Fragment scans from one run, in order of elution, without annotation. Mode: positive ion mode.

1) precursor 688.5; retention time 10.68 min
mzs <- c(688.5, 632.4, 631.4, 577.4, 407.2, 307.2, 269.1, 251.1, 233.1, 205.1)
intensities <- c(59, 42, 27, 36, 36, 25, 44, 100, 26, 34)

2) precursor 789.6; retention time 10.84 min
mzs <- c(789.5, 787.5, 786.6, 786.5, 729.5, 617.4, 346.2, 318.2, 279.1, 227.0)
intensities <- c(100, 32, 14, 41, 23, 15, 15, 11, 33, 23)

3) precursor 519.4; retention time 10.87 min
mzs <- c(519.5, 519.4, 517.8, 517.5, 516.5, 419.6, 408.2, 407.2, 389.1, 384.9)
intensities <- c(5, 100, 3, 5, 4, 3, 8, 5, 4, 4)

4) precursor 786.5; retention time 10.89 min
mzs <- c(786.5, 729.5, 727.5, 726.5, 346.2, 300.2, 297.1, 279.1, 272.2, 233.1)
intensities <- c(100, 20, 15, 25, 23, 20, 18, 30, 14, 19)

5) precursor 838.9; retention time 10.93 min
mzs <- c(702.9, 700.5, 634.9, 566.9, 565.5, 430.9, 362.9, 294.9, 227.0, 159.0)
intensities <- c(22, 15, 30, 20, 11, 31, 18, 19, 100, 20)

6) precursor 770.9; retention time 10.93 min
mzs <- c(700.5, 634.9, 566.9, 519.4, 498.9, 430.9, 362.9, 317.2, 227.0, 159.0)
intensities <- c(24, 16, 24, 16, 20, 48, 22, 22, 100, 28)

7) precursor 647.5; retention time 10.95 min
mzs <- c(647.4, 536.3, 535.3, 447.9, 441.0, 424.2, 405.2, 311.1, 157.0, 122.1)
intensities <- c(100, 8, 13, 7, 5, 5, 7, 6, 5, 5)

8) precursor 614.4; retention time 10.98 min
mzs <- c(614.4, 611.5, 611.4, 584.3, 503.3, 502.3, 446.2, 395.9, 227.0, 187.3)
intensities <- c(100, 6, 14, 7, 11, 24, 7, 7, 12, 7)

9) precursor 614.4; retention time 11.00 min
mzs <- c(614.4, 614.2, 612.9, 504.3, 503.3, 502.3, 391.2, 390.2, 334.1, 226.9)
intensities <- c(100, 4, 4, 7, 5, 24, 5, 7, 5, 4)

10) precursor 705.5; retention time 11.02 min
mzs <- c(705.5, 703.5, 592.4, 591.4, 498.9, 479.3, 430.9, 362.9, 227.0, 159.0)
intensities <- c(20, 100, 14, 28, 10, 14, 18, 11, 28, 17)

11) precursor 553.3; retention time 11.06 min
mzs <- c(553.4, 551.6, 550.6, 515.3, 498.3, 497.3, 442.2, 441.2, 352.8, 320.9)
intensities <- c(10, 7, 11, 6, 43, 100, 7, 9, 7, 7)

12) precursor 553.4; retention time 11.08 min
mzs <- c(551.6, 551.4, 550.6, 543.5, 499.3, 498.3, 497.3, 441.2, 226.9, 149.4)
intensities <- c(13, 20, 20, 11, 12, 32, 100, 21, 15, 14)

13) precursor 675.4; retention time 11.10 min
mzs <- c(675.5, 675.4, 668.2, 563.4, 540.9, 472.9, 356.9, 250.1, 227.0, 159.0)
intensities <- c(22, 100, 10, 10, 14, 10, 10, 10, 18, 16)

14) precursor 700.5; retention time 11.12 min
mzs <- c(700.5, 593.4, 592.4, 591.4, 480.3, 479.3, 430.9, 362.9, 227.0, 159.0)
intensities <- c(15, 13, 16, 100, 14, 42, 22, 13, 49, 14)

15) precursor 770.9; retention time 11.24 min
mzs <- c(704.5, 703.5, 634.9, 591.4, 566.9, 498.9, 430.9, 362.9, 227.0, 159.0)
intensities <- c(50, 72, 20, 14, 43, 43, 50, 15, 100, 38)

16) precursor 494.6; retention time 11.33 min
mzs <- c(494.6, 494.2, 373.2, 362.9, 294.8, 254.3, 242.3, 227.0, 159.0, 121.0)
intensities <- c(100, 2, 2, 5, 2, 2, 2, 10, 3, 2)

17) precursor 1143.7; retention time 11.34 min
mzs <- c(1143.7, 979.3, 974.8, 703.5, 498.9, 430.9, 275.7, 227.0, 199.1, 159.0)
intensities <- c(100, 7, 8, 7, 10, 12, 7, 16, 7, 13)

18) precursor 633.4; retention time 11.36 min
mzs <- c(633.4, 631.1, 522.3, 521.3, 482.5, 465.2, 430.9, 362.9, 227.0, 159.0)
intensities <- c(100, 10, 19, 17, 12, 13, 50, 55, 73, 26)

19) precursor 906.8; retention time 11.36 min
mzs <- c(906.6, 903.6, 770.8, 702.9, 566.9, 430.9, 362.9, 349.1, 227.0, 159.0)
intensities <- c(19, 20, 19, 21, 18, 19, 23, 16, 100, 24)

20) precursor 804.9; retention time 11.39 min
mzs <- c(804.6, 804.5, 801.6, 801.5, 734.5, 634.9, 498.9, 430.9, 362.9, 227.0)
intensities <- c(14, 17, 18, 13, 12, 12, 23, 32, 18, 100)

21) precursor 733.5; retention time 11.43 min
mzs <- c(733.5, 731.5, 673.5, 621.4, 561.4, 430.9, 279.1, 261.1, 235.1, 227.0)
intensities <- c(100, 14, 14, 12, 9, 16, 21, 9, 15, 31)

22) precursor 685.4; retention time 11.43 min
mzs <- c(685.4, 683.5, 577.4, 498.9, 464.2, 447.9, 280.2, 243.2, 233.2, 227.0)
intensities <- c(100, 4, 5, 4, 6, 4, 4, 4, 4, 6)

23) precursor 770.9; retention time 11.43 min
mzs <- c(634.9, 566.9, 499.9, 498.9, 431.9, 430.9, 362.9, 228.0, 227.0, 159.0)
intensities <- c(13, 16, 14, 40, 10, 22, 18, 11, 100, 15)

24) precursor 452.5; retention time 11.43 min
mzs <- c(452.5, 450.5, 413.3, 300.3, 297.0, 252.8, 227.0, 216.9, 159.0, 69.9)
intensities <- c(100, 12, 12, 9, 9, 8, 11, 10, 9, 12)

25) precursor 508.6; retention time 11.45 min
mzs <- c(508.5, 506.5, 400.2, 285.3, 284.3, 257.3, 256.3, 227.0, 117.1, 102.5)
intensities <- c(100, 3, 3, 3, 9, 5, 7, 3, 4, 3)

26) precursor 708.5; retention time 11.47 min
mzs <- c(708.5, 704.5, 664.5, 663.5, 607.4, 552.3, 551.3, 496.3, 495.3, 439.2)
intensities <- c(87, 25, 38, 100, 18, 26, 57, 39, 75, 27)

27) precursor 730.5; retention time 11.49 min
mzs <- c(730.5, 688.4, 687.4, 686.4, 685.4, 673.5)
intensities <- c(4, 8, 31, 100, 74, 3)

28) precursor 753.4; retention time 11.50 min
mzs <- c(753.4, 712.4, 711.4, 710.4, 709.4, 687.4, 686.4, 685.4, 362.9, 227.0)
intensities <- c(11, 16, 11, 13, 13, 17, 52, 100, 8, 13)

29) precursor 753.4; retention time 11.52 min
mzs <- c(753.4, 750.5, 749.5, 711.4, 709.4, 687.4, 686.4, 685.4, 430.9, 226.9)
intensities <- c(13, 7, 8, 9, 6, 9, 53, 100, 5, 7)

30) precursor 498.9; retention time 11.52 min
mzs <- c(496.6, 496.3, 495.9, 495.6, 432.3, 362.9, 320.9, 226.9, 159.0, 76.1)
intensities <- c(18, 10, 9, 16, 9, 19, 10, 100, 26, 9)

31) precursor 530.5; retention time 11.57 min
mzs <- c(530.7, 530.5, 530.4, 528.6, 528.5, 498.9, 362.9, 227.0, 159.0, 114.9)
intensities <- c(5, 100, 6, 10, 6, 5, 7, 20, 6, 4)

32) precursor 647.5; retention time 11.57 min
mzs <- c(647.4, 591.4, 536.3, 535.3, 475.3, 423.2, 289.3, 229.1, 227.0, 69.2)
intensities <- c(100, 5, 8, 11, 10, 8, 5, 7, 7, 4)

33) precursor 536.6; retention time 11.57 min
mzs <- c(536.6, 533.4, 533.3, 522.6, 423.7, 285.3, 284.3, 282.3, 256.3, 226.9)
intensities <- c(100, 6, 12, 6, 8, 9, 17, 6, 10, 7)

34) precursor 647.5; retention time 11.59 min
mzs <- c(647.6, 647.4, 591.4, 536.3, 535.3, 526.5, 475.3, 423.2, 282.3, 159.0)
intensities <- c(2, 100, 4, 4, 16, 2, 2, 6, 2, 2)

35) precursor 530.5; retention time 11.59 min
mzs <- c(530.5, 528.5, 527.6, 430.9, 396.8, 357.3, 270.3, 227.0, 227.0, 110.8)
intensities <- c(100, 4, 5, 4, 4, 4, 4, 4, 14, 4)

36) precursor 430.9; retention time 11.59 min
mzs <- c(429.4, 429.3, 428.3, 398.7, 388.9, 294.9, 229.4, 228.0, 227.0, 159.0)
intensities <- c(6, 6, 6, 7, 6, 5, 6, 16, 100, 35)

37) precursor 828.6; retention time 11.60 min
mzs <- c(828.6, 770.6, 769.5, 768.5, 686.4, 658.4, 434.2, 374.2, 334.2, 227.0)
intensities <- c(100, 37, 14, 26, 14, 16, 15, 16, 16, 39)

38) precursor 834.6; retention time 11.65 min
mzs <- c(834.5, 831.6, 830.6, 702.9, 566.9, 362.9, 277.1, 227.0, 175.1, 159.0)
intensities <- c(24, 57, 24, 19, 32, 24, 18, 100, 17, 29)

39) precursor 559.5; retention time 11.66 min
mzs <- c(559.9, 559.8, 559.5, 559.4, 532.6, 330.8, 227.0, 180.3, 142.1, 101.6)
intensities <- c(6, 6, 100, 9, 5, 6, 9, 6, 5, 5)

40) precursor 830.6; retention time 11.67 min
mzs <- c(830.6, 828.6, 771.5, 770.5, 718.4, 374.2, 362.9, 334.2, 295.1, 227.0)
intensities <- c(100, 38, 24, 32, 19, 24, 18, 31, 17, 43)

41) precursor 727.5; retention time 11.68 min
mzs <- c(727.5, 687.4, 686.4, 685.4, 227.0)
intensities <- c(6, 10, 40, 100, 3)

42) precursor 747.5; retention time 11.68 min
mzs <- c(747.9, 747.5, 744.5, 709.4, 688.5, 687.5, 575.4, 251.1, 227.0, 205.1)
intensities <- c(5, 100, 13, 6, 4, 8, 8, 18, 6, 7)

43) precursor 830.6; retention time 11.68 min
mzs <- c(830.6, 828.6, 771.6, 770.6, 719.5, 718.5, 334.2, 295.1, 260.2, 242.2)
intensities <- c(100, 34, 18, 52, 18, 21, 23, 25, 17, 18)

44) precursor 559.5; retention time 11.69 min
mzs <- c(559.5, 559.4, 512.5, 510.6, 404.2, 363.0, 278.2, 188.9, 165.0, 148.9)
intensities <- c(100, 14, 7, 8, 8, 7, 7, 7, 6, 8)

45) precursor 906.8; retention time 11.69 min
mzs <- c(904.6, 770.9, 702.9, 634.9, 566.9, 498.9, 430.9, 362.9, 294.9, 227.0)
intensities <- c(24, 39, 31, 42, 22, 24, 18, 30, 15, 100)

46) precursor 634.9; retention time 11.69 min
mzs <- c(632.4, 566.9, 498.9, 430.9, 379.9, 363.9, 362.9, 227.0, 207.1, 159.0)
intensities <- c(15, 20, 13, 87, 11, 16, 95, 100, 12, 28)

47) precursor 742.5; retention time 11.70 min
mzs <- c(742.5, 687.5, 632.4, 630.4, 575.4, 518.3, 515.4, 269.1, 251.1, 205.1)
intensities <- c(100, 25, 19, 27, 17, 18, 15, 21, 53, 14)

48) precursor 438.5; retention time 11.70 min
mzs <- c(438.6, 438.5, 427.7, 373.2, 371.2, 284.3, 282.3, 226.9, 194.1, 189.0)
intensities <- c(7, 100, 7, 8, 13, 7, 7, 7, 6, 7)

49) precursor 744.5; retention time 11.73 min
mzs <- c(744.5, 742.5, 687.5, 684.5, 575.4, 572.4, 464.2, 269.1, 251.1, 233.1)
intensities <- c(100, 39, 27, 14, 15, 16, 15, 27, 67, 35)

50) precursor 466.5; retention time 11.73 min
mzs <- c(466.5, 466.3, 463.3, 268.3, 257.8, 244.8, 242.3, 238.3, 226.9, 159.0)
intensities <- c(100, 11, 8, 8, 12, 9, 8, 8, 7, 9)

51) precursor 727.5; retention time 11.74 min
mzs <- c(727.5, 688.4, 687.4, 686.4, 685.4, 226.9)
intensities <- c(10, 3, 10, 51, 100, 4)

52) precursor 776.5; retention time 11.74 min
mzs <- c(776.5, 774.9, 772.6, 664.4, 663.4, 533.3, 372.9, 227.0, 159.0, 157.0)
intensities <- c(100, 17, 18, 36, 22, 30, 16, 20, 22, 17)

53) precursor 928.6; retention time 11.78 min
mzs <- c(928.6, 888.7, 868.6, 514.8, 498.9, 488.9, 390.2, 344.2, 263.1, 226.9)
intensities <- c(100, 9, 9, 8, 9, 8, 11, 11, 18, 20)

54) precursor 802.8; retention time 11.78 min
mzs <- c(800.6, 799.6, 787.4, 566.9, 498.9, 430.9, 362.9, 226.9, 159.0, 141.1)
intensities <- c(10, 14, 10, 21, 28, 24, 27, 100, 15, 10)

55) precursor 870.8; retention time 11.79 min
mzs <- c(867.6, 867.6, 634.9, 566.9, 498.9, 430.9, 362.9, 305.0, 294.9, 227.0)
intensities <- c(16, 20, 16, 40, 19, 34, 23, 13, 13, 100)

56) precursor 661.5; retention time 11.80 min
mzs <- c(661.5, 658.5, 607.4, 550.3, 549.3, 456.9, 440.2, 439.2, 437.2, 107.2)
intensities <- c(100, 13, 12, 11, 14, 17, 11, 16, 11, 10)

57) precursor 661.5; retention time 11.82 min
mzs <- c(661.5, 602.5, 550.3, 549.3, 439.2, 437.2, 377.2, 227.0, 225.1, 179.1)
intensities <- c(100, 3, 4, 9, 3, 4, 3, 6, 5, 3)

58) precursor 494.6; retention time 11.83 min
mzs <- c(494.6, 494.4, 493.0, 408.6, 270.3, 243.3, 242.3, 227.0, 159.0, 74.8)
intensities <- c(100, 5, 3, 3, 5, 3, 4, 18, 7, 3)

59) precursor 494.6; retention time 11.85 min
mzs <- c(494.8, 494.6, 494.4, 492.6, 492.5, 381.3, 362.9, 351.8, 269.1, 227.0)
intensities <- c(2, 100, 13, 4, 2, 3, 3, 2, 3, 15)

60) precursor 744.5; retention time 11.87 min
mzs <- c(744.5, 742.5, 687.5, 684.5, 632.4, 308.2, 269.1, 262.1, 251.1, 205.1)
intensities <- c(100, 21, 11, 24, 10, 14, 19, 11, 56, 13)

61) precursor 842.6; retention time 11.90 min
mzs <- c(842.6, 783.6, 782.6, 430.9, 346.2, 318.2, 300.2, 254.2, 227.0, 159.0)
intensities <- c(100, 18, 13, 12, 23, 12, 14, 8, 24, 11)

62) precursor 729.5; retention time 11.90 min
mzs <- c(727.5, 687.4, 686.4, 685.4, 663.5, 662.5, 661.5, 489.3, 430.9, 225.1)
intensities <- c(13, 30, 80, 100, 13, 25, 26, 8, 13, 10)

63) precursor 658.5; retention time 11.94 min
mzs <- c(658.5, 656.5, 601.4, 549.3, 546.4, 489.3, 377.2, 225.1, 207.1, 179.1)
intensities <- c(100, 13, 23, 14, 19, 28, 10, 54, 21, 10)

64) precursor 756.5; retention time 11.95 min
mzs <- c(756.5, 712.4, 696.5, 644.4, 584.4, 320.1, 302.1, 274.1, 256.1, 227.0)
intensities <- c(100, 11, 11, 12, 30, 25, 13, 10, 16, 14)

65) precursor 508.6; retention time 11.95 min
mzs <- c(508.5, 493.6, 464.5, 340.4, 301.2, 284.3, 280.9, 256.3, 227.0, 159.0)
intensities <- c(100, 5, 7, 5, 8, 6, 6, 14, 7, 5)

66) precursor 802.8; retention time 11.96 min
mzs <- c(746.8, 742.5, 634.9, 566.9, 498.9, 430.9, 362.9, 226.9, 188.2, 146.1)
intensities <- c(8, 9, 10, 12, 20, 26, 27, 100, 8, 11)

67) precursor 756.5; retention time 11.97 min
mzs <- c(756.5, 697.5, 696.5, 644.4, 584.4, 472.3, 320.1, 302.1, 274.1, 256.1)
intensities <- c(100, 7, 9, 11, 10, 8, 26, 12, 14, 8)

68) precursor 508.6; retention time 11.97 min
mzs <- c(508.5, 464.5, 369.1, 338.4, 285.3, 282.3, 256.3, 254.3, 168.7, 118.2)
intensities <- c(100, 8, 7, 6, 7, 7, 14, 10, 7, 6)

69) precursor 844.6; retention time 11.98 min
mzs <- c(844.6, 842.6, 783.6, 782.6, 670.4, 430.9, 346.2, 328.1, 300.2, 227.0)
intensities <- c(44, 100, 20, 17, 14, 27, 40, 14, 15, 31)

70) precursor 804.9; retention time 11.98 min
mzs <- c(665.5, 634.9, 566.9, 499.9, 430.9, 362.9, 227.9, 227.0, 146.1, 145.0)
intensities <- c(10, 10, 29, 17, 12, 31, 14, 100, 31, 10)

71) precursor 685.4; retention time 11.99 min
mzs <- c(685.4, 685.2, 681.6, 430.9, 362.9, 354.3, 328.9, 243.9, 227.0, 131.2)
intensities <- c(100, 2, 2, 3, 2, 2, 2, 3, 4, 2)

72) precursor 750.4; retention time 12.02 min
mzs <- c(748.5, 747.5, 746.9, 712.4, 711.4, 710.4, 709.4, 685.4, 228.1, 227.0)
intensities <- c(18, 36, 21, 33, 46, 46, 100, 19, 21, 21)

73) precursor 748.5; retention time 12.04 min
mzs <- c(748.5, 746.8, 712.4, 711.4, 710.4, 709.4, 689.5, 233.1, 227.0, 211.1)
intensities <- c(55, 28, 19, 38, 69, 100, 19, 19, 18, 16)

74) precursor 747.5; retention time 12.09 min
mzs <- c(747.8, 747.5, 745.5, 744.5, 711.4, 710.4, 709.4, 687.5, 608.9, 252.1)
intensities <- c(18, 72, 32, 29, 32, 38, 100, 25, 18, 18)

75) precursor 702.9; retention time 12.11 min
mzs <- c(634.9, 566.9, 498.9, 431.9, 430.9, 362.9, 345.2, 227.0, 159.0, 91.0)
intensities <- c(11, 10, 17, 16, 94, 20, 12, 100, 35, 13)

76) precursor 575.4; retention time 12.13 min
mzs <- c(575.4, 575.4, 573.4, 572.6, 464.3, 463.3, 351.2, 239.0, 226.9, 154.8)
intensities <- c(100, 2, 3, 2, 4, 7, 3, 2, 2, 2)

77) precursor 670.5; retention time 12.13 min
mzs <- c(670.5, 668.6, 559.4, 558.4, 447.3, 446.2, 430.9, 362.9, 226.9, 159.0)
intensities <- c(100, 6, 10, 26, 6, 17, 7, 7, 12, 5)

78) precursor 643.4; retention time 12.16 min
mzs <- c(640.9, 640.4, 577.4, 576.4, 575.4, 507.1, 464.3, 463.3, 463.2, 226.9)
intensities <- c(8, 7, 20, 42, 100, 9, 8, 13, 8, 7)

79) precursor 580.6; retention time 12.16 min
mzs <- c(580.6, 578.4, 577.4, 576.4, 536.6, 492.5, 465.3, 282.3, 254.3, 226.9)
intensities <- c(24, 25, 100, 20, 13, 12, 14, 14, 15, 10)

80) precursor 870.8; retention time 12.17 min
mzs <- c(702.8, 670.5, 567.9, 566.9, 498.9, 430.9, 362.9, 228.0, 227.0, 159.0)
intensities <- c(15, 14, 15, 30, 19, 20, 47, 15, 100, 17)

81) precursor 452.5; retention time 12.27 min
mzs <- c(452.8, 452.5, 450.3, 406.1, 357.6, 335.2, 256.3, 256.1, 228.2, 200.2)
intensities <- c(3, 100, 3, 3, 3, 3, 5, 3, 12, 4)

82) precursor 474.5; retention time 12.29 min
mzs <- c(474.8, 474.5, 472.5, 471.3, 464.3, 461.4, 414.3, 269.0, 201.0, 59.5)
intensities <- c(6, 100, 11, 9, 7, 8, 7, 6, 9, 8)

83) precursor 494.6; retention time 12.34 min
mzs <- c(494.6, 492.5, 491.4, 453.5, 362.9, 270.3, 254.3, 227.0, 159.0, 157.1)
intensities <- c(100, 5, 2, 2, 5, 2, 4, 13, 6, 2)

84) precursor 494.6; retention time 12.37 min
mzs <- c(494.6, 492.5, 453.5, 430.9, 416.7, 362.9, 278.2, 242.3, 227.0, 159.0)
intensities <- c(100, 3, 3, 2, 2, 4, 2, 3, 16, 3)

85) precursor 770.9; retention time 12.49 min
mzs <- c(635.9, 634.9, 566.9, 498.9, 430.9, 362.9, 294.9, 226.9, 226.9, 159.0)
intensities <- c(8, 19, 11, 32, 34, 23, 8, 100, 8, 22)

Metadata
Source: Cyanobacteria
MS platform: maXis
Preparation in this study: Cyanobacterial extracts fractionated in 96-well plates, analyzed by LC-ESI-qToF MS/MS on a maXis instrument.
Method: LC-ESI-qToF MS/MS, maXis
Study: Cyanobacteria
Repository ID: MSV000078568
